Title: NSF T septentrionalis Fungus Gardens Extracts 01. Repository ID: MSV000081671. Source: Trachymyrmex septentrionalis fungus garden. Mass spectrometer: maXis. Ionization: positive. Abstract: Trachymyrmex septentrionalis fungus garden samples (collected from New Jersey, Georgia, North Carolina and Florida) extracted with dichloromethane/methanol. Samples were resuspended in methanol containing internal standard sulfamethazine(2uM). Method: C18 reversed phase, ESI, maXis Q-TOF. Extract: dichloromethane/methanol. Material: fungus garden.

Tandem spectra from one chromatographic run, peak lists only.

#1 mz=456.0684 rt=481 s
BEGIN PEAKS
m/z: 179.9942 Int.: 18
m/z: 191.9946 Int.: 14
m/z: 207.0044 Int.: 87
m/z: 208.0086 Int.: 14
m/z: 255.0954 Int.: 21
m/z: 256.1034 Int.: 10
m/z: 272.0551 Int.: 29
m/z: 289.0826 Int.: 100
m/z: 290.0863 Int.: 25
m/z: 291.0804 Int.: 8
END PEAKS

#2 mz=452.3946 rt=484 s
BEGIN PEAKS
m/z: 195.1208 Int.: 31
m/z: 207.0077 Int.: 23
m/z: 216.0913 Int.: 35
m/z: 229.1024 Int.: 15
m/z: 233.0968 Int.: 15
m/z: 239.1479 Int.: 100
m/z: 289.0822 Int.: 27
m/z: 368.1901 Int.: 47
m/z: 449.3974 Int.: 28
m/z: 450.4102 Int.: 23
END PEAKS

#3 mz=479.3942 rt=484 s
BEGIN PEAKS
m/z: 219.1176 Int.: 17
m/z: 229.1041 Int.: 13
m/z: 231.1110 Int.: 13
m/z: 244.1132 Int.: 100
m/z: 245.1155 Int.: 31
m/z: 246.1304 Int.: 21
m/z: 256.1123 Int.: 16
m/z: 283.1724 Int.: 20
m/z: 331.1497 Int.: 12
m/z: 362.1891 Int.: 14
END PEAKS

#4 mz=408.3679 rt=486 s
BEGIN PEAKS
m/z: 195.0755 Int.: 7
m/z: 195.1225 Int.: 67
m/z: 235.1063 Int.: 7
m/z: 243.1706 Int.: 8
m/z: 326.2801 Int.: 10
m/z: 392.2972 Int.: 8
m/z: 406.1266 Int.: 6
m/z: 406.2806 Int.: 7
m/z: 406.3475 Int.: 39
m/z: 408.3648 Int.: 100
END PEAKS

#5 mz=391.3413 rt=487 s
BEGIN PEAKS
m/z: 182.0097 Int.: 12
m/z: 195.1214 Int.: 14
m/z: 208.1130 Int.: 39
m/z: 209.1117 Int.: 13
m/z: 222.1376 Int.: 12
m/z: 223.1342 Int.: 100
m/z: 251.0361 Int.: 12
m/z: 309.1956 Int.: 14
m/z: 310.1245 Int.: 11
m/z: 389.2626 Int.: 13
END PEAKS

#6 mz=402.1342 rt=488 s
BEGIN PEAKS
m/z: 178.0777 Int.: 7
m/z: 193.0990 Int.: 7
m/z: 207.1190 Int.: 7
m/z: 235.1348 Int.: 30
m/z: 284.0554 Int.: 100
m/z: 285.0594 Int.: 16
m/z: 286.0620 Int.: 12
m/z: 359.2361 Int.: 7
m/z: 400.2733 Int.: 7
m/z: 400.3968 Int.: 18
END PEAKS

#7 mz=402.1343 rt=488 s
BEGIN PEAKS
m/z: 220.1134 Int.: 20
m/z: 235.1308 Int.: 18
m/z: 284.0562 Int.: 100
m/z: 285.0531 Int.: 23
m/z: 305.2450 Int.: 17
m/z: 320.2573 Int.: 20
m/z: 385.2545 Int.: 17
m/z: 399.3813 Int.: 18
m/z: 400.3154 Int.: 21
m/z: 400.3922 Int.: 51
END PEAKS

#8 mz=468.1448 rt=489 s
BEGIN PEAKS
m/z: 287.1441 Int.: 7
m/z: 311.2939 Int.: 70
m/z: 312.3015 Int.: 13
m/z: 328.3213 Int.: 12
m/z: 364.0817 Int.: 33
m/z: 368.3528 Int.: 100
m/z: 369.3558 Int.: 28
m/z: 468.1446 Int.: 22
END PEAKS

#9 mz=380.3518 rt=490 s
BEGIN PEAKS
m/z: 185.1313 Int.: 52
m/z: 211.1493 Int.: 33
m/z: 245.2281 Int.: 40
m/z: 253.1955 Int.: 46
m/z: 253.2522 Int.: 55
m/z: 300.2310 Int.: 36
m/z: 362.3391 Int.: 100
m/z: 364.3562 Int.: 37
m/z: 378.3156 Int.: 39
m/z: 380.3464 Int.: 53
END PEAKS

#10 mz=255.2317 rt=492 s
BEGIN PEAKS
m/z: 174.1507 Int.: 92
m/z: 181.1531 Int.: 89
m/z: 187.1502 Int.: 100
m/z: 193.1020 Int.: 95
m/z: 195.1664 Int.: 72
m/z: 196.0352 Int.: 71
m/z: 197.0873 Int.: 83
m/z: 199.1437 Int.: 72
m/z: 209.1322 Int.: 75
m/z: 240.2049 Int.: 66
END PEAKS

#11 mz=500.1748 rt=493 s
BEGIN PEAKS
m/z: 193.1217 Int.: 18
m/z: 211.1517 Int.: 10
m/z: 229.0968 Int.: 8
m/z: 253.1958 Int.: 19
m/z: 283.2605 Int.: 8
m/z: 287.1822 Int.: 68
m/z: 288.1867 Int.: 17
m/z: 299.2038 Int.: 17
m/z: 333.1882 Int.: 100
m/z: 334.1889 Int.: 22
END PEAKS

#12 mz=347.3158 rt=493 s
BEGIN PEAKS
m/z: 185.1325 Int.: 22
m/z: 187.1460 Int.: 28
m/z: 189.1589 Int.: 26
m/z: 215.0865 Int.: 41
m/z: 219.1179 Int.: 23
m/z: 229.0986 Int.: 41
m/z: 231.1149 Int.: 20
m/z: 243.2139 Int.: 20
m/z: 246.1422 Int.: 19
m/z: 259.2424 Int.: 100
END PEAKS

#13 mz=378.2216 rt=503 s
BEGIN PEAKS
m/z: 181.0925 Int.: 1
m/z: 182.0977 Int.: 14
m/z: 183.1004 Int.: 1
m/z: 196.1141 Int.: 2
m/z: 197.1211 Int.: 2
m/z: 263.2335 Int.: 1
m/z: 362.3448 Int.: 2
m/z: 376.2713 Int.: 3
m/z: 376.3867 Int.: 1
m/z: 378.2211 Int.: 100
END PEAKS

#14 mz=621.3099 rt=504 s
BEGIN PEAKS
m/z: 181.0974 Int.: 2
m/z: 315.2347 Int.: 4
m/z: 373.3059 Int.: 2
m/z: 433.1560 Int.: 7
m/z: 561.3481 Int.: 2
m/z: 565.2463 Int.: 14
m/z: 566.2505 Int.: 3
m/z: 619.3599 Int.: 2
m/z: 619.5494 Int.: 3
m/z: 621.3091 Int.: 100
END PEAKS

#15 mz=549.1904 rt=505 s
BEGIN PEAKS
m/z: 167.9972 Int.: 38
m/z: 184.0423 Int.: 69
m/z: 228.0692 Int.: 100
m/z: 377.0438 Int.: 58
m/z: 378.0514 Int.: 21
m/z: 395.0553 Int.: 90
m/z: 396.0550 Int.: 29
m/z: 397.0512 Int.: 32
m/z: 431.3568 Int.: 25
m/z: 491.3704 Int.: 60
END PEAKS

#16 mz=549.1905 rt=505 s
BEGIN PEAKS
m/z: 167.9949 Int.: 40
m/z: 228.0688 Int.: 91
m/z: 231.1150 Int.: 12
m/z: 377.0433 Int.: 50
m/z: 384.3282 Int.: 12
m/z: 395.0533 Int.: 100
m/z: 431.3520 Int.: 22
m/z: 491.3626 Int.: 29
m/z: 492.3640 Int.: 17
m/z: 546.4844 Int.: 11
END PEAKS

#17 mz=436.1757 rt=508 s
BEGIN PEAKS
m/z: 167.9929 Int.: 29
m/z: 169.9897 Int.: 9
m/z: 185.1342 Int.: 14
m/z: 251.1808 Int.: 9
m/z: 416.1489 Int.: 17
m/z: 418.1643 Int.: 100
m/z: 419.1656 Int.: 24
m/z: 420.1615 Int.: 9
m/z: 434.3740 Int.: 29
m/z: 436.1814 Int.: 16
END PEAKS

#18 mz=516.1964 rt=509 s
BEGIN PEAKS
m/z: 365.1878 Int.: 100
m/z: 366.1904 Int.: 33
m/z: 367.1925 Int.: 5
m/z: 384.3256 Int.: 8
m/z: 516.1955 Int.: 72
END PEAKS

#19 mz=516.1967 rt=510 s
BEGIN PEAKS
m/z: 229.1024 Int.: 11
m/z: 255.2108 Int.: 12
m/z: 281.1893 Int.: 8
m/z: 365.1865 Int.: 100
m/z: 366.1902 Int.: 30
m/z: 367.2032 Int.: 7
m/z: 384.3221 Int.: 12
m/z: 385.3256 Int.: 8
m/z: 514.2922 Int.: 6
m/z: 516.1981 Int.: 63
END PEAKS

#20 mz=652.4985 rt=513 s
BEGIN PEAKS
m/z: 308.2970 Int.: 7
m/z: 309.2792 Int.: 100
m/z: 310.2820 Int.: 19
m/z: 368.2938 Int.: 11
m/z: 369.2975 Int.: 5
END PEAKS

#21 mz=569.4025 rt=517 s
BEGIN PEAKS
m/z: 248.2435 Int.: 2
m/z: 284.2924 Int.: 31
m/z: 285.2972 Int.: 9
m/z: 287.2392 Int.: 7
m/z: 288.2374 Int.: 2
m/z: 405.1279 Int.: 6
m/z: 406.1295 Int.: 2
m/z: 498.3616 Int.: 2
m/z: 567.3389 Int.: 2
m/z: 569.4012 Int.: 100
END PEAKS

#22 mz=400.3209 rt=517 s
BEGIN PEAKS
m/z: 167.9951 Int.: 33
m/z: 193.1052 Int.: 29
m/z: 215.0867 Int.: 43
m/z: 216.0932 Int.: 78
m/z: 231.1173 Int.: 41
m/z: 234.1030 Int.: 25
m/z: 284.0571 Int.: 100
m/z: 398.2456 Int.: 75
m/z: 398.3797 Int.: 72
m/z: 400.3158 Int.: 49
END PEAKS

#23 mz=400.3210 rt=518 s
BEGIN PEAKS
m/z: 193.1277 Int.: 33
m/z: 215.0835 Int.: 62
m/z: 216.0940 Int.: 50
m/z: 218.1086 Int.: 31
m/z: 233.1337 Int.: 42
m/z: 233.1894 Int.: 42
m/z: 249.1852 Int.: 67
m/z: 284.0569 Int.: 73
m/z: 398.2568 Int.: 79
m/z: 398.3812 Int.: 100
END PEAKS

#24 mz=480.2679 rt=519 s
BEGIN PEAKS
m/z: 216.0938 Int.: 5
m/z: 229.1006 Int.: 6
m/z: 230.1081 Int.: 6
m/z: 231.1164 Int.: 7
m/z: 244.1128 Int.: 6
m/z: 247.1136 Int.: 6
m/z: 248.1125 Int.: 5
m/z: 360.1764 Int.: 6
m/z: 367.2624 Int.: 15
m/z: 480.2676 Int.: 100
END PEAKS

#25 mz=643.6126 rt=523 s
BEGIN PEAKS
m/z: 284.2946 Int.: 100
m/z: 285.2994 Int.: 16
m/z: 306.2781 Int.: 11
m/z: 311.2953 Int.: 7
m/z: 358.3077 Int.: 33
m/z: 359.3135 Int.: 10
m/z: 360.3255 Int.: 33
m/z: 361.3290 Int.: 15
m/z: 363.2734 Int.: 8
m/z: 641.4302 Int.: 11
END PEAKS

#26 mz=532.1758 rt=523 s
BEGIN PEAKS
m/z: 167.9938 Int.: 60
m/z: 215.0853 Int.: 18
m/z: 216.0946 Int.: 18
m/z: 217.0949 Int.: 12
m/z: 228.0930 Int.: 17
m/z: 231.1163 Int.: 100
m/z: 245.0942 Int.: 36
m/z: 284.2975 Int.: 11
m/z: 295.2041 Int.: 16
m/z: 530.3035 Int.: 18
END PEAKS

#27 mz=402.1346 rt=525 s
BEGIN PEAKS
m/z: 167.9944 Int.: 8
m/z: 250.0639 Int.: 10
m/z: 284.0580 Int.: 100
m/z: 284.2977 Int.: 12
m/z: 285.0573 Int.: 21
m/z: 286.0532 Int.: 9
m/z: 341.2807 Int.: 8
m/z: 399.2664 Int.: 9
m/z: 400.3582 Int.: 10
m/z: 400.3941 Int.: 19
END PEAKS

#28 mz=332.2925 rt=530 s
BEGIN PEAKS
m/z: 181.1050 Int.: 50
m/z: 182.1586 Int.: 54
m/z: 187.1452 Int.: 49
m/z: 189.1653 Int.: 51
m/z: 208.1730 Int.: 100
m/z: 235.1485 Int.: 68
m/z: 240.2347 Int.: 56
m/z: 249.1661 Int.: 52
m/z: 271.2438 Int.: 51
m/z: 289.2512 Int.: 52
END PEAKS

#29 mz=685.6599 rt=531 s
BEGIN PEAKS
m/z: 242.2467 Int.: 23
m/z: 310.3104 Int.: 9
m/z: 324.3261 Int.: 100
m/z: 325.3282 Int.: 23
m/z: 362.3408 Int.: 85
m/z: 363.3474 Int.: 28
m/z: 375.2726 Int.: 20
m/z: 377.2872 Int.: 52
m/z: 378.2931 Int.: 14
m/z: 379.3030 Int.: 47
END PEAKS

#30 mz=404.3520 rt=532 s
BEGIN PEAKS
m/z: 209.1329 Int.: 44
m/z: 235.1553 Int.: 29
m/z: 236.0615 Int.: 31
m/z: 346.1238 Int.: 41
m/z: 385.3325 Int.: 35
m/z: 388.3595 Int.: 33
m/z: 401.2852 Int.: 33
m/z: 401.3033 Int.: 33
m/z: 402.2964 Int.: 100
m/z: 402.4123 Int.: 38
END PEAKS

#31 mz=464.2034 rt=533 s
BEGIN PEAKS
m/z: 209.1340 Int.: 4
m/z: 235.1450 Int.: 5
m/z: 268.0789 Int.: 6
m/z: 346.1258 Int.: 21
m/z: 347.1280 Int.: 6
m/z: 386.1574 Int.: 22
m/z: 387.1595 Int.: 6
m/z: 444.1780 Int.: 2
m/z: 462.4065 Int.: 5
m/z: 464.2029 Int.: 100
END PEAKS

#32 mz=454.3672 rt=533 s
BEGIN PEAKS
m/z: 169.9865 Int.: 32
m/z: 197.1299 Int.: 26
m/z: 234.1259 Int.: 51
m/z: 235.1284 Int.: 18
m/z: 310.3113 Int.: 40
m/z: 311.3124 Int.: 20
m/z: 384.3254 Int.: 26
m/z: 434.1868 Int.: 24
m/z: 451.4144 Int.: 26
m/z: 452.4248 Int.: 100
END PEAKS

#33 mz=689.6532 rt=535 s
BEGIN PEAKS
m/z: 281.2473 Int.: 34
m/z: 310.3106 Int.: 32
m/z: 377.2859 Int.: 43
m/z: 379.3022 Int.: 90
m/z: 380.3058 Int.: 26
m/z: 380.3524 Int.: 81
m/z: 381.3167 Int.: 39
m/z: 381.3534 Int.: 21
m/z: 382.3156 Int.: 22
m/z: 384.3258 Int.: 100
END PEAKS

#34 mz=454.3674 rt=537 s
BEGIN PEAKS
m/z: 183.1149 Int.: 27
m/z: 200.1538 Int.: 16
m/z: 215.1436 Int.: 21
m/z: 257.1919 Int.: 34
m/z: 289.1826 Int.: 17
m/z: 291.1945 Int.: 28
m/z: 384.3260 Int.: 21
m/z: 410.2101 Int.: 16
m/z: 452.4236 Int.: 100
m/z: 454.3678 Int.: 57
END PEAKS

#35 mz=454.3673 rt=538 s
BEGIN PEAKS
m/z: 257.2244 Int.: 24
m/z: 286.0704 Int.: 15
m/z: 289.1820 Int.: 28
m/z: 290.1883 Int.: 16
m/z: 291.1947 Int.: 16
m/z: 384.3266 Int.: 22
m/z: 385.3245 Int.: 13
m/z: 451.4123 Int.: 24
m/z: 452.4234 Int.: 100
m/z: 454.3655 Int.: 23
END PEAKS

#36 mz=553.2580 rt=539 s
BEGIN PEAKS
m/z: 185.0804 Int.: 64
m/z: 245.2268 Int.: 80
m/z: 263.2390 Int.: 61
m/z: 297.2218 Int.: 84
m/z: 344.2047 Int.: 22
m/z: 379.2058 Int.: 39
m/z: 386.2711 Int.: 94
m/z: 439.2423 Int.: 42
m/z: 491.3419 Int.: 58
m/z: 551.3532 Int.: 100
END PEAKS

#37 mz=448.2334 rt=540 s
BEGIN PEAKS
m/z: 167.9946 Int.: 100
m/z: 168.0301 Int.: 7
m/z: 168.9964 Int.: 8
m/z: 169.9897 Int.: 9
m/z: 245.2274 Int.: 6
m/z: 263.2357 Int.: 5
m/z: 279.1977 Int.: 8
m/z: 408.3276 Int.: 6
m/z: 432.1837 Int.: 8
m/z: 446.3834 Int.: 5
END PEAKS

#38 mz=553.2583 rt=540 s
BEGIN PEAKS
m/z: 263.2428 Int.: 52
m/z: 279.2111 Int.: 23
m/z: 297.2275 Int.: 65
m/z: 298.2264 Int.: 31
m/z: 379.2090 Int.: 34
m/z: 386.2765 Int.: 58
m/z: 387.2823 Int.: 27
m/z: 439.2271 Int.: 59
m/z: 491.3343 Int.: 57
m/z: 551.3535 Int.: 100
END PEAKS

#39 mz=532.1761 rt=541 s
BEGIN PEAKS
m/z: 167.9946 Int.: 17
m/z: 215.0873 Int.: 10
m/z: 216.0948 Int.: 18
m/z: 229.1056 Int.: 16
m/z: 230.1057 Int.: 9
m/z: 231.1160 Int.: 100
m/z: 232.1211 Int.: 30
m/z: 282.0372 Int.: 24
m/z: 283.0445 Int.: 9
m/z: 345.1666 Int.: 10
END PEAKS

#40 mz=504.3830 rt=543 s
BEGIN PEAKS
m/z: 193.1013 Int.: 39
m/z: 225.0488 Int.: 42
m/z: 257.0177 Int.: 46
m/z: 257.1926 Int.: 100
m/z: 258.0267 Int.: 99
m/z: 297.0517 Int.: 38
m/z: 340.1081 Int.: 87
m/z: 424.0034 Int.: 47
m/z: 502.4373 Int.: 33
m/z: 504.3816 Int.: 58
END PEAKS

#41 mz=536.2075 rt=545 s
BEGIN PEAKS
m/z: 193.1013 Int.: 21
m/z: 205.1040 Int.: 9
m/z: 231.1145 Int.: 9
m/z: 284.0559 Int.: 100
m/z: 285.0609 Int.: 11
m/z: 286.0510 Int.: 7
m/z: 362.3400 Int.: 28
m/z: 363.3455 Int.: 10
m/z: 534.3207 Int.: 8
m/z: 534.5143 Int.: 8
END PEAKS

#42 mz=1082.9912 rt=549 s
BEGIN PEAKS
m/z: 360.3244 Int.: 100
m/z: 361.3263 Int.: 29
m/z: 408.3242 Int.: 43
m/z: 409.3281 Int.: 15
m/z: 426.3332 Int.: 37
m/z: 427.3397 Int.: 9
END PEAKS

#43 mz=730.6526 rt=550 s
BEGIN PEAKS
m/z: 338.3412 Int.: 15
m/z: 339.3447 Int.: 11
m/z: 387.3421 Int.: 11
m/z: 388.3497 Int.: 21
m/z: 389.3594 Int.: 17
m/z: 391.3022 Int.: 96
m/z: 392.3043 Int.: 35
m/z: 393.3178 Int.: 100
m/z: 394.3203 Int.: 27
m/z: 395.3318 Int.: 47
END PEAKS

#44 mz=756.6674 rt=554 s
BEGIN PEAKS
m/z: 364.3578 Int.: 30
m/z: 365.3597 Int.: 23
m/z: 388.3575 Int.: 26
m/z: 389.3606 Int.: 38
m/z: 390.3640 Int.: 17
m/z: 391.3018 Int.: 57
m/z: 392.3047 Int.: 20
m/z: 393.3171 Int.: 100
m/z: 394.3211 Int.: 31
m/z: 395.3329 Int.: 62
END PEAKS

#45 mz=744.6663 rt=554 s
BEGIN PEAKS
m/z: 364.3567 Int.: 11
m/z: 379.3024 Int.: 35
m/z: 380.3067 Int.: 13
m/z: 381.3172 Int.: 100
m/z: 382.3198 Int.: 27
m/z: 383.3317 Int.: 34
m/z: 384.3331 Int.: 9
m/z: 386.3407 Int.: 31
END PEAKS

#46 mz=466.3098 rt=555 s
BEGIN PEAKS
m/z: 293.1890 Int.: 100
m/z: 294.1973 Int.: 22
m/z: 371.2387 Int.: 11
m/z: 372.2401 Int.: 7
m/z: 463.4250 Int.: 4
m/z: 464.4249 Int.: 18
END PEAKS

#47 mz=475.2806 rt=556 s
BEGIN PEAKS
m/z: 212.2006 Int.: 4
m/z: 308.2940 Int.: 100
m/z: 309.2986 Int.: 22
m/z: 364.3513 Int.: 5
END PEAKS

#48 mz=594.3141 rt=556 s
BEGIN PEAKS
m/z: 205.1035 Int.: 1
m/z: 231.1212 Int.: 2
m/z: 233.1195 Int.: 1
m/z: 247.1180 Int.: 1
m/z: 309.2817 Int.: 2
m/z: 346.1761 Int.: 1
m/z: 362.3428 Int.: 4
m/z: 473.3575 Int.: 2
m/z: 592.2951 Int.: 2
m/z: 594.3145 Int.: 100
END PEAKS

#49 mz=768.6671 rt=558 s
BEGIN PEAKS
m/z: 364.3552 Int.: 9
m/z: 394.2950 Int.: 6
m/z: 401.2887 Int.: 6
m/z: 401.3597 Int.: 9
m/z: 403.3006 Int.: 52
m/z: 404.3052 Int.: 21
m/z: 405.3181 Int.: 100
m/z: 406.3198 Int.: 36
m/z: 407.3314 Int.: 64
m/z: 408.3362 Int.: 18
END PEAKS

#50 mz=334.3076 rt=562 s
BEGIN PEAKS
m/z: 167.9941 Int.: 100
m/z: 187.1529 Int.: 36
m/z: 194.0995 Int.: 31
m/z: 196.1184 Int.: 32
m/z: 199.1441 Int.: 39
m/z: 249.1145 Int.: 34
m/z: 250.2178 Int.: 61
m/z: 256.2686 Int.: 56
m/z: 277.1707 Int.: 44
m/z: 305.2230 Int.: 32
END PEAKS

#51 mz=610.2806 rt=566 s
BEGIN PEAKS
m/z: 189.1266 Int.: 4
m/z: 217.1592 Int.: 9
m/z: 281.1584 Int.: 6
m/z: 295.2052 Int.: 100
m/z: 296.2073 Int.: 25
m/z: 356.1137 Int.: 14
m/z: 443.2915 Int.: 7
m/z: 444.2947 Int.: 5
m/z: 608.3340 Int.: 15
m/z: 610.2812 Int.: 19
END PEAKS

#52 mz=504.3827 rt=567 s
BEGIN PEAKS
m/z: 221.0674 Int.: 10
m/z: 227.0612 Int.: 9
m/z: 251.0465 Int.: 100
m/z: 252.0480 Int.: 21
m/z: 377.1849 Int.: 22
m/z: 379.2202 Int.: 13
m/z: 402.3002 Int.: 10
m/z: 403.2199 Int.: 10
m/z: 502.4436 Int.: 22
m/z: 502.4991 Int.: 11
END PEAKS

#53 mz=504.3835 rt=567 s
BEGIN PEAKS
m/z: 191.1476 Int.: 10
m/z: 221.0734 Int.: 9
m/z: 239.0839 Int.: 11
m/z: 251.0461 Int.: 100
m/z: 252.0509 Int.: 13
m/z: 281.1919 Int.: 9
m/z: 337.2786 Int.: 16
m/z: 433.2571 Int.: 11
m/z: 502.4460 Int.: 37
m/z: 504.3763 Int.: 10
END PEAKS

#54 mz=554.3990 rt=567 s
BEGIN PEAKS
m/z: 173.1296 Int.: 78
m/z: 195.1090 Int.: 77
m/z: 219.1246 Int.: 82
m/z: 237.1116 Int.: 74
m/z: 243.1339 Int.: 74
m/z: 248.2469 Int.: 71
m/z: 321.1856 Int.: 100
m/z: 355.2563 Int.: 79
m/z: 440.3188 Int.: 72
m/z: 453.2477 Int.: 91
END PEAKS

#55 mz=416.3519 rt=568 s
BEGIN PEAKS
m/z: 228.2318 Int.: 100
m/z: 229.2332 Int.: 21
m/z: 235.1483 Int.: 7
m/z: 243.2120 Int.: 7
m/z: 250.1706 Int.: 9
m/z: 251.1770 Int.: 14
m/z: 310.3085 Int.: 62
m/z: 311.3128 Int.: 21
m/z: 414.3687 Int.: 9
m/z: 414.4050 Int.: 17
END PEAKS

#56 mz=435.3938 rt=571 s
BEGIN PEAKS
m/z: 194.1930 Int.: 22
m/z: 197.1307 Int.: 13
m/z: 208.2101 Int.: 17
m/z: 227.1444 Int.: 17
m/z: 264.2701 Int.: 14
m/z: 280.1707 Int.: 17
m/z: 308.2906 Int.: 32
m/z: 310.3115 Int.: 39
m/z: 356.1998 Int.: 13
m/z: 433.3526 Int.: 100
END PEAKS

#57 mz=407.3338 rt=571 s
BEGIN PEAKS
m/z: 177.1674 Int.: 9
m/z: 189.1291 Int.: 4
m/z: 191.1828 Int.: 4
m/z: 203.1523 Int.: 5
m/z: 205.1918 Int.: 4
m/z: 217.1931 Int.: 5
m/z: 301.2875 Int.: 5
m/z: 357.3517 Int.: 7
m/z: 405.3173 Int.: 43
m/z: 407.3332 Int.: 100
END PEAKS

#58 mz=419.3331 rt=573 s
BEGIN PEAKS
m/z: 185.1324 Int.: 7
m/z: 245.2278 Int.: 6
m/z: 251.1830 Int.: 8
m/z: 252.1856 Int.: 10
m/z: 253.1918 Int.: 8
m/z: 273.2606 Int.: 6
m/z: 367.3368 Int.: 5
m/z: 369.3502 Int.: 12
m/z: 417.3171 Int.: 37
m/z: 419.3322 Int.: 100
END PEAKS

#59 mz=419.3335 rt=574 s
BEGIN PEAKS
m/z: 189.0722 Int.: 7
m/z: 205.1984 Int.: 5
m/z: 233.2272 Int.: 4
m/z: 245.2249 Int.: 6
m/z: 251.1820 Int.: 6
m/z: 367.3411 Int.: 4
m/z: 369.3483 Int.: 11
m/z: 371.3653 Int.: 6
m/z: 417.3173 Int.: 46
m/z: 419.3333 Int.: 100
END PEAKS

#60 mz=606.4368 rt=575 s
BEGIN PEAKS
m/z: 192.0682 Int.: 9
m/z: 276.1602 Int.: 41
m/z: 304.1571 Int.: 21
m/z: 305.1565 Int.: 9
m/z: 321.1118 Int.: 18
m/z: 322.1646 Int.: 100
m/z: 323.1666 Int.: 26
m/z: 434.2912 Int.: 18
m/z: 545.4158 Int.: 15
m/z: 546.4133 Int.: 10
END PEAKS

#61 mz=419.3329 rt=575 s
BEGIN PEAKS
m/z: 195.1145 Int.: 5
m/z: 205.2054 Int.: 4
m/z: 217.1977 Int.: 4
m/z: 233.2265 Int.: 4
m/z: 251.1811 Int.: 5
m/z: 252.1852 Int.: 8
m/z: 260.2496 Int.: 4
m/z: 369.3488 Int.: 6
m/z: 417.3181 Int.: 25
m/z: 419.3335 Int.: 100
END PEAKS

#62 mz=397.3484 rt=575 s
BEGIN PEAKS
m/z: 177.1660 Int.: 10
m/z: 189.1328 Int.: 24
m/z: 205.1938 Int.: 10
m/z: 233.2377 Int.: 10
m/z: 326.3366 Int.: 11
m/z: 338.3438 Int.: 16
m/z: 345.3486 Int.: 21
m/z: 394.3393 Int.: 12
m/z: 395.3354 Int.: 100
m/z: 397.3478 Int.: 71
END PEAKS

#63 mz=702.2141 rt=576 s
BEGIN PEAKS
m/z: 223.0640 Int.: 27
m/z: 225.0436 Int.: 16
m/z: 285.0093 Int.: 26
m/z: 299.0616 Int.: 46
m/z: 338.3436 Int.: 24
m/z: 355.0704 Int.: 100
m/z: 356.0706 Int.: 39
m/z: 357.0699 Int.: 18
m/z: 359.0294 Int.: 46
m/z: 360.0298 Int.: 16
END PEAKS

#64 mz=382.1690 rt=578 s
BEGIN PEAKS
m/z: 199.9661 Int.: 100
m/z: 200.9689 Int.: 8
m/z: 201.9628 Int.: 11
m/z: 297.2030 Int.: 10
m/z: 298.2061 Int.: 5
m/z: 298.3105 Int.: 15
m/z: 299.3122 Int.: 7
m/z: 379.2821 Int.: 11
m/z: 380.2836 Int.: 12
m/z: 380.3882 Int.: 5
END PEAKS

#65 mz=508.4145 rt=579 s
BEGIN PEAKS
m/z: 197.1313 Int.: 36
m/z: 306.2781 Int.: 32
m/z: 341.1254 Int.: 34
m/z: 410.3973 Int.: 100
m/z: 411.4023 Int.: 32
m/z: 505.3309 Int.: 29
m/z: 505.3929 Int.: 30
m/z: 505.4622 Int.: 38
m/z: 506.4663 Int.: 79
m/z: 508.4109 Int.: 76
END PEAKS

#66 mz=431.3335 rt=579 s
BEGIN PEAKS
m/z: 242.2485 Int.: 71
m/z: 243.2508 Int.: 17
m/z: 264.1870 Int.: 25
m/z: 265.1943 Int.: 14
m/z: 266.2104 Int.: 12
m/z: 324.3260 Int.: 43
m/z: 428.3916 Int.: 11
m/z: 428.4283 Int.: 14
m/z: 429.3163 Int.: 39
m/z: 431.3346 Int.: 100
END PEAKS

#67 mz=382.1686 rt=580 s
BEGIN PEAKS
m/z: 165.9759 Int.: 10
m/z: 166.9866 Int.: 5
m/z: 199.9661 Int.: 100
m/z: 200.9662 Int.: 9
m/z: 201.9628 Int.: 12
m/z: 296.2007 Int.: 6
m/z: 297.2021 Int.: 7
m/z: 298.2078 Int.: 6
m/z: 379.2821 Int.: 11
m/z: 380.2906 Int.: 6
END PEAKS

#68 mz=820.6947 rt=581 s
BEGIN PEAKS
m/z: 175.0159 Int.: 21
m/z: 284.2946 Int.: 17
m/z: 366.3727 Int.: 100
m/z: 367.3760 Int.: 20
m/z: 453.3174 Int.: 12
m/z: 455.3316 Int.: 21
m/z: 456.3344 Int.: 7
m/z: 457.3473 Int.: 16
m/z: 458.3491 Int.: 6
END PEAKS

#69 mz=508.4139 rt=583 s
BEGIN PEAKS
m/z: 182.1132 Int.: 30
m/z: 193.0641 Int.: 29
m/z: 225.1727 Int.: 28
m/z: 366.3690 Int.: 38
m/z: 367.3826 Int.: 38
m/z: 409.2234 Int.: 28
m/z: 410.4046 Int.: 49
m/z: 424.3278 Int.: 34
m/z: 506.4725 Int.: 100
m/z: 508.4124 Int.: 87
END PEAKS

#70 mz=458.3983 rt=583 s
BEGIN PEAKS
m/z: 175.0143 Int.: 52
m/z: 275.1842 Int.: 32
m/z: 356.1147 Int.: 34
m/z: 388.3583 Int.: 33
m/z: 418.3947 Int.: 32
m/z: 455.3327 Int.: 37
m/z: 455.4438 Int.: 73
m/z: 456.3565 Int.: 72
m/z: 456.4528 Int.: 100
m/z: 458.3924 Int.: 71
END PEAKS

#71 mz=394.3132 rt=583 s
BEGIN PEAKS
m/z: 227.1350 Int.: 32
m/z: 245.0989 Int.: 27
m/z: 273.2492 Int.: 26
m/z: 281.1691 Int.: 28
m/z: 296.1990 Int.: 73
m/z: 310.3117 Int.: 27
m/z: 346.3596 Int.: 41
m/z: 392.2911 Int.: 86
m/z: 392.3222 Int.: 67
m/z: 392.3875 Int.: 100
END PEAKS

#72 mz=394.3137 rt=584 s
BEGIN PEAKS
m/z: 191.1800 Int.: 8
m/z: 296.2054 Int.: 11
m/z: 310.3103 Int.: 26
m/z: 311.3058 Int.: 7
m/z: 311.3447 Int.: 8
m/z: 392.2097 Int.: 7
m/z: 392.2948 Int.: 26
m/z: 392.3347 Int.: 9
m/z: 392.3871 Int.: 100
m/z: 394.3128 Int.: 13
END PEAKS

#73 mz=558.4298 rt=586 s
BEGIN PEAKS
m/z: 193.0986 Int.: 28
m/z: 199.1444 Int.: 21
m/z: 257.1877 Int.: 46
m/z: 343.2048 Int.: 25
m/z: 362.3393 Int.: 20
m/z: 488.3900 Int.: 28
m/z: 489.3860 Int.: 24
m/z: 555.4131 Int.: 20
m/z: 556.4179 Int.: 23
m/z: 558.4330 Int.: 100
END PEAKS

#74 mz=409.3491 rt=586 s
BEGIN PEAKS
m/z: 185.1347 Int.: 8
m/z: 219.2103 Int.: 10
m/z: 261.2631 Int.: 6
m/z: 284.2945 Int.: 37
m/z: 285.2978 Int.: 6
m/z: 357.3478 Int.: 10
m/z: 359.3630 Int.: 8
m/z: 366.3748 Int.: 18
m/z: 407.3336 Int.: 40
m/z: 409.3503 Int.: 100
END PEAKS

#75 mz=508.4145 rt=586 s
BEGIN PEAKS
m/z: 239.1747 Int.: 35
m/z: 241.1944 Int.: 40
m/z: 281.1839 Int.: 82
m/z: 343.2299 Int.: 43
m/z: 345.2410 Int.: 38
m/z: 410.3979 Int.: 64
m/z: 438.3770 Int.: 76
m/z: 506.4116 Int.: 37
m/z: 506.4727 Int.: 42
m/z: 508.4191 Int.: 100
END PEAKS

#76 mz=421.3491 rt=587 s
BEGIN PEAKS
m/z: 203.1789 Int.: 9
m/z: 205.1938 Int.: 6
m/z: 255.2088 Int.: 6
m/z: 261.2503 Int.: 6
m/z: 369.3499 Int.: 6
m/z: 371.3632 Int.: 6
m/z: 373.3856 Int.: 6
m/z: 419.3333 Int.: 64
m/z: 419.4317 Int.: 6
m/z: 421.3499 Int.: 100
END PEAKS

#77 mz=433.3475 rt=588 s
BEGIN PEAKS
m/z: 199.1487 Int.: 10
m/z: 203.1843 Int.: 5
m/z: 209.1294 Int.: 5
m/z: 265.1964 Int.: 11
m/z: 266.2008 Int.: 11
m/z: 381.3470 Int.: 5
m/z: 383.3656 Int.: 10
m/z: 431.3334 Int.: 54
m/z: 431.4383 Int.: 7
m/z: 433.3509 Int.: 100
END PEAKS

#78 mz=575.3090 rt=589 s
BEGIN PEAKS
m/z: 233.1115 Int.: 60
m/z: 234.1131 Int.: 10
m/z: 265.1592 Int.: 83
m/z: 266.1626 Int.: 19
m/z: 343.2058 Int.: 100
m/z: 344.2093 Int.: 25
m/z: 345.2138 Int.: 4
m/z: 575.3112 Int.: 8
END PEAKS

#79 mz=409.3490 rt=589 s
BEGIN PEAKS
m/z: 241.1950 Int.: 6
m/z: 242.2027 Int.: 8
m/z: 284.2957 Int.: 12
m/z: 357.3483 Int.: 9
m/z: 359.3686 Int.: 7
m/z: 360.3733 Int.: 6
m/z: 366.3670 Int.: 6
m/z: 406.3096 Int.: 28
m/z: 407.3221 Int.: 73
m/z: 409.3491 Int.: 100
END PEAKS

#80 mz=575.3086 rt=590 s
BEGIN PEAKS
m/z: 233.1107 Int.: 58
m/z: 234.1128 Int.: 7
m/z: 235.1028 Int.: 4
m/z: 265.1579 Int.: 91
m/z: 266.1631 Int.: 20
m/z: 343.2054 Int.: 100
m/z: 344.2079 Int.: 24
m/z: 363.1702 Int.: 7
m/z: 575.3073 Int.: 9
END PEAKS

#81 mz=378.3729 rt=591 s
BEGIN PEAKS
m/z: 166.9856 Int.: 5
m/z: 199.9657 Int.: 54
m/z: 284.2917 Int.: 9
m/z: 296.2940 Int.: 20
m/z: 298.3104 Int.: 100
m/z: 299.3129 Int.: 12
m/z: 378.3719 Int.: 17
END PEAKS

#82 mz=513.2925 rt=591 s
BEGIN PEAKS
m/z: 216.1368 Int.: 7
m/z: 233.1106 Int.: 100
m/z: 234.1132 Int.: 14
m/z: 281.1902 Int.: 81
m/z: 282.1927 Int.: 24
m/z: 307.1089 Int.: 6
m/z: 347.2604 Int.: 13
m/z: 363.1912 Int.: 4
m/z: 444.4214 Int.: 6
m/z: 511.3989 Int.: 5
END PEAKS

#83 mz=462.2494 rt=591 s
BEGIN PEAKS
m/z: 167.9933 Int.: 100
m/z: 169.9916 Int.: 37
m/z: 245.2295 Int.: 16
m/z: 263.2390 Int.: 13
m/z: 271.2434 Int.: 14
m/z: 283.2610 Int.: 13
m/z: 296.2108 Int.: 19
m/z: 311.2896 Int.: 31
m/z: 459.3611 Int.: 48
m/z: 460.3744 Int.: 38
END PEAKS

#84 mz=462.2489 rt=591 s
BEGIN PEAKS
m/z: 167.9943 Int.: 100
m/z: 168.9985 Int.: 8
m/z: 169.9888 Int.: 16
m/z: 245.2233 Int.: 21
m/z: 296.2090 Int.: 9
m/z: 298.2266 Int.: 10
m/z: 311.2971 Int.: 27
m/z: 459.3595 Int.: 53
m/z: 460.1943 Int.: 9
m/z: 460.3692 Int.: 44
END PEAKS

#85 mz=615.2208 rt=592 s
BEGIN PEAKS
m/z: 167.9946 Int.: 11
m/z: 280.2618 Int.: 26
m/z: 281.2679 Int.: 9
m/z: 299.0624 Int.: 6
m/z: 356.0679 Int.: 5
m/z: 447.2443 Int.: 6
m/z: 448.2340 Int.: 100
m/z: 449.2344 Int.: 29
m/z: 450.2331 Int.: 9
END PEAKS

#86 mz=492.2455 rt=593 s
BEGIN PEAKS
m/z: 280.2602 Int.: 15
m/z: 298.3145 Int.: 8
m/z: 320.1475 Int.: 13
m/z: 323.2554 Int.: 12
m/z: 362.3415 Int.: 100
m/z: 363.3470 Int.: 25
m/z: 364.3578 Int.: 46
m/z: 380.3915 Int.: 10
m/z: 490.3724 Int.: 18
m/z: 490.4416 Int.: 31
END PEAKS

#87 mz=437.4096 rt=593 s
BEGIN PEAKS
m/z: 194.1903 Int.: 12
m/z: 196.2059 Int.: 15
m/z: 205.1975 Int.: 12
m/z: 266.2851 Int.: 83
m/z: 267.2915 Int.: 19
m/z: 284.2939 Int.: 15
m/z: 312.3248 Int.: 100
m/z: 313.3284 Int.: 21
m/z: 434.3505 Int.: 11
m/z: 435.3651 Int.: 98
END PEAKS

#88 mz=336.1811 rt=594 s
BEGIN PEAKS
m/z: 167.9945 Int.: 100
m/z: 168.9975 Int.: 13
m/z: 169.9918 Int.: 13
m/z: 256.2639 Int.: 48
m/z: 257.2674 Int.: 4
m/z: 336.1806 Int.: 30
END PEAKS

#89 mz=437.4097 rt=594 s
BEGIN PEAKS
m/z: 259.2419 Int.: 7
m/z: 266.2834 Int.: 31
m/z: 267.2829 Int.: 7
m/z: 312.3240 Int.: 25
m/z: 313.3267 Int.: 11
m/z: 358.2187 Int.: 13
m/z: 385.3866 Int.: 8
m/z: 386.3886 Int.: 6
m/z: 434.3433 Int.: 9
m/z: 435.3631 Int.: 100
END PEAKS

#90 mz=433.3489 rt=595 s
BEGIN PEAKS
m/z: 175.1503 Int.: 6
m/z: 189.1649 Int.: 6
m/z: 191.1775 Int.: 7
m/z: 203.0934 Int.: 6
m/z: 217.1940 Int.: 8
m/z: 267.2163 Int.: 6
m/z: 385.3788 Int.: 7
m/z: 430.4322 Int.: 10
m/z: 431.3322 Int.: 37
m/z: 433.3513 Int.: 100
END PEAKS

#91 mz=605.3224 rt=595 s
BEGIN PEAKS
m/z: 170.9702 Int.: 38
m/z: 177.1661 Int.: 19
m/z: 181.0451 Int.: 100
m/z: 213.0181 Int.: 32
m/z: 259.2397 Int.: 13
m/z: 297.2787 Int.: 14
m/z: 459.3585 Int.: 18
m/z: 541.4476 Int.: 15
m/z: 603.4090 Int.: 19
m/z: 603.4433 Int.: 21
END PEAKS

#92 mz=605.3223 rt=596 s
BEGIN PEAKS
m/z: 170.9717 Int.: 58
m/z: 181.0438 Int.: 100
m/z: 194.9268 Int.: 43
m/z: 213.0116 Int.: 19
m/z: 257.2266 Int.: 19
m/z: 308.2927 Int.: 17
m/z: 396.1400 Int.: 26
m/z: 397.1503 Int.: 24
m/z: 409.2751 Int.: 18
m/z: 542.4594 Int.: 18
END PEAKS

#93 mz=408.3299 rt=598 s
BEGIN PEAKS
m/z: 221.2281 Int.: 42
m/z: 235.2400 Int.: 58
m/z: 275.2727 Int.: 41
m/z: 318.3203 Int.: 38
m/z: 324.3272 Int.: 55
m/z: 359.3715 Int.: 80
m/z: 406.3098 Int.: 46
m/z: 406.3427 Int.: 47
m/z: 406.4000 Int.: 72
m/z: 408.3275 Int.: 100
END PEAKS

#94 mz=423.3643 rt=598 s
BEGIN PEAKS
m/z: 178.1659 Int.: 4
m/z: 205.1927 Int.: 5
m/z: 233.2252 Int.: 5
m/z: 235.2387 Int.: 5
m/z: 277.2869 Int.: 5
m/z: 371.3669 Int.: 7
m/z: 373.3788 Int.: 7
m/z: 420.3599 Int.: 5
m/z: 421.3482 Int.: 76
m/z: 423.3645 Int.: 100
END PEAKS

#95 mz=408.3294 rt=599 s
BEGIN PEAKS
m/z: 187.1482 Int.: 29
m/z: 241.1964 Int.: 32
m/z: 269.2071 Int.: 28
m/z: 280.2634 Int.: 30
m/z: 308.2977 Int.: 31
m/z: 350.3407 Int.: 36
m/z: 359.3650 Int.: 35
m/z: 406.3455 Int.: 46
m/z: 406.4026 Int.: 100
m/z: 408.3300 Int.: 80
END PEAKS

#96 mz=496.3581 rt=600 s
BEGIN PEAKS
m/z: 280.1668 Int.: 11
m/z: 281.1678 Int.: 2
m/z: 310.3103 Int.: 2
m/z: 362.2465 Int.: 36
m/z: 363.2520 Int.: 5
m/z: 414.2739 Int.: 2
m/z: 493.3521 Int.: 2
m/z: 494.3956 Int.: 2
m/z: 494.4632 Int.: 2
m/z: 496.3567 Int.: 100
END PEAKS

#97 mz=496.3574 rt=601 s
BEGIN PEAKS
m/z: 280.1716 Int.: 5
m/z: 281.1790 Int.: 2
m/z: 362.2475 Int.: 21
m/z: 363.2493 Int.: 5
m/z: 364.3516 Int.: 2
m/z: 414.2758 Int.: 6
m/z: 418.3049 Int.: 3
m/z: 493.3500 Int.: 4
m/z: 494.3578 Int.: 3
m/z: 496.3576 Int.: 100
END PEAKS

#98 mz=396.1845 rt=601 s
BEGIN PEAKS
m/z: 166.9839 Int.: 5
m/z: 199.9656 Int.: 100
m/z: 200.9689 Int.: 10
m/z: 201.9615 Int.: 8
m/z: 204.1392 Int.: 4
m/z: 260.1983 Int.: 4
m/z: 312.3202 Int.: 6
m/z: 316.2661 Int.: 4
m/z: 394.3459 Int.: 87
END PEAKS

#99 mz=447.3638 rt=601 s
BEGIN PEAKS
m/z: 189.0754 Int.: 7
m/z: 189.1679 Int.: 5
m/z: 256.2644 Int.: 24
m/z: 280.2153 Int.: 5
m/z: 338.3391 Int.: 12
m/z: 339.3440 Int.: 8
m/z: 397.3785 Int.: 7
m/z: 445.3512 Int.: 47
m/z: 445.4500 Int.: 34
m/z: 447.3638 Int.: 100
END PEAKS

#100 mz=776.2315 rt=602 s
BEGIN PEAKS
m/z: 223.0640 Int.: 23
m/z: 285.0096 Int.: 18
m/z: 299.0630 Int.: 45
m/z: 341.0185 Int.: 16
m/z: 355.0699 Int.: 100
m/z: 356.0709 Int.: 34
m/z: 357.0695 Int.: 20
m/z: 359.0282 Int.: 47
m/z: 360.0300 Int.: 14
m/z: 429.0880 Int.: 23
END PEAKS
